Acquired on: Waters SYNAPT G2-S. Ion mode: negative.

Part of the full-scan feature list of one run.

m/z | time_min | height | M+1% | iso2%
439.032 | 10.88 | 8.6e2 | 51 | -
438.980 | 10.88 | 8.2e2 | - | -
438.765 | 10.88 | 6.2e2 | 85 | -
437.778 | 10.88 | 6.1e2 | 66 | -
439.514 | 10.88 | 5.9e2 | - | -
439.546 | 10.88 | 5.1e2 | - | -
440.538 | 10.88 | 5.0e2 | - | -
440.578 | 10.88 | 4.6e2 | - | -
441.692 | 10.88 | 4.5e2 | - | -
441.628 | 10.88 | 4.4e2 | - | -
438.401 | 10.88 | 4.3e2 | - | -
440.195 | 10.88 | 4.2e2 | - | -
437.683 | 10.88 | 4.2e2 | - | -
434.937 | 10.88 | 4.2e2 | - | -
440.514 | 10.88 | 4.2e2 | - | -
436.617 | 10.88 | 4.0e2 | - | -
440.450 | 10.88 | 3.8e2 | - | -
437.906 | 10.90 | 7.0e2 | - | -
438.050 | 10.90 | 6.4e2 | 58 | -
437.732 | 10.90 | 4.3e2 | - | -
445.220 | 10.90 | 3.0e2 | - | -
450.537 | 10.92 | 4.9e2 | - | -
450.680 | 10.92 | 2.8e2 | - | -
439.168 | 10.93 | 5.0e2 | - | -
450.615 | 10.93 | 4.9e2 | - | -
450.491 | 10.93 | 4.2e2 | - | -
450.226 | 10.93 | 3.4e2 | - | -
450.798 | 10.93 | 3.3e2 | - | -
304.914 | 10.93 | 3.0e2 | - | -
450.359 | 10.93 | 2.9e2 | - | -
450.411 | 10.95 | 4.0e2 | - | -
450.858 | 10.95 | 3.3e2 | - | -
450.577 | 10.95 | 3.0e2 | - | -
450.321 | 10.97 | 4.4e2 | - | -
450.386 | 10.97 | 4.2e2 | - | -
437.799 | 10.97 | 3.3e2 | - | -
438.990 | 11.23 | 2.8e2 | - | -
112.985 | 11.33 | 2.5e2 | - | -
411.978 | 11.41 | 7.9e2 | - | -
321.043 | 11.56 | 3.8e2 | - | -
218.996 | 11.56 | 2.8e2 | - | -
209.028 | 11.58 | 2.8e2 | - | -
296.616 | 11.85 | 3.6e2 | 34 | -
266.150 | 11.90 | 2.8e2 | - | -
353.200 | 11.93 | 4.0e2 | - | -
151.012 | 11.94 | 2.8e2 | - | -
209.029 | 11.96 | 3.0e2 | - | -
499.176 | 11.96 | 2.7e2 | - | -
193.086 | 11.98 | 4.5e2 | - | -
199.996 | 12.13 | 6.6e2 | - | -
791.389 | 12.13 | 2.7e2 | - | -
266.152 | 12.16 | 3.2e2 | - | -
293.179 | 12.25 | 1.5e3 | - | -
397.227 | 12.25 | 3.0e2 | - | -
326.188 | 12.25 | 2.6e2 | - | -
599.324 | 12.29 | 2.6e2 | - | -
103.014 | 12.34 | 3.6e2 | - | -
411.974 | 12.40 | 2.4e2 | - | -
373.166 | 12.45 | 3.0e2 | 28 | -
792.391 | 12.48 | 4.2e2 | - | -
353.201 | 12.56 | 4.0e2 | - | -
433.334 | 12.58 | 3.0e2 | - | -
326.188 | 12.60 | 2.6e2 | - | -
265.148 | 12.66 | 1.8e3 | 19 | -
355.159 | 12.68 | 6.4e2 | - | -
422.326 | 12.68 | 4.4e2 | - | -
255.233 | 12.69 | 4.4e2 | - | -
373.166 | 12.71 | 2.8e2 | - | -
791.385 | 12.78 | 7.9e2 | 41 | -
341.143 | 12.80 | 3.9e2 | - | -
353.200 | 12.80 | 2.5e2 | - | -
189.039 | 12.81 | 8.8e2 | - | -
283.264 | 12.88 | 4.2e2 | - | -
371.245 | 12.88 | 3.4e2 | - | -
279.163 | 12.88 | 3.3e2 | - | -
791.392 | 12.93 | 6.3e2 | 69 | -
383.188 | 12.94 | 3.9e2 | - | -
327.127 | 12.98 | 4.6e2 | - | -
311.169 | 13.04 | 1.1e3 | - | -
151.012 | 13.04 | 5.0e2 | - | -
457.316 | 13.06 | 3.1e2 | - | -
327.254 | 13.08 | 4.6e2 | - | -
381.173 | 13.08 | 4.1e2 | 37 | -
103.014 | 13.08 | 2.5e2 | - | -
281.247 | 13.09 | 5.1e2 | - | -
310.176 | 13.09 | 2.5e2 | - | -
339.200 | 13.11 | 3.1e2 | - | -
130.041 | 13.14 | 3.4e2 | - | -
205.014 | 13.14 | 3.0e2 | - | -
337.205 | 13.16 | 4.8e2 | - | -
377.272 | 13.16 | 4.5e2 | - | -
248.960 | 13.16 | 4.4e2 | - | -
312.171 | 13.16 | 2.7e2 | - | -
299.258 | 13.18 | 1.0e3 | - | -
293.179 | 13.18 | 9.4e2 | - | -
266.150 | 13.18 | 3.2e2 | - | -
836.581 | 13.18 | 2.7e2 | - | -
367.247 | 13.18 | 2.6e2 | - | -
106.041 | 13.18 | 2.4e2 | - | -
325.184 | 13.21 | 1.2e3 | - | -
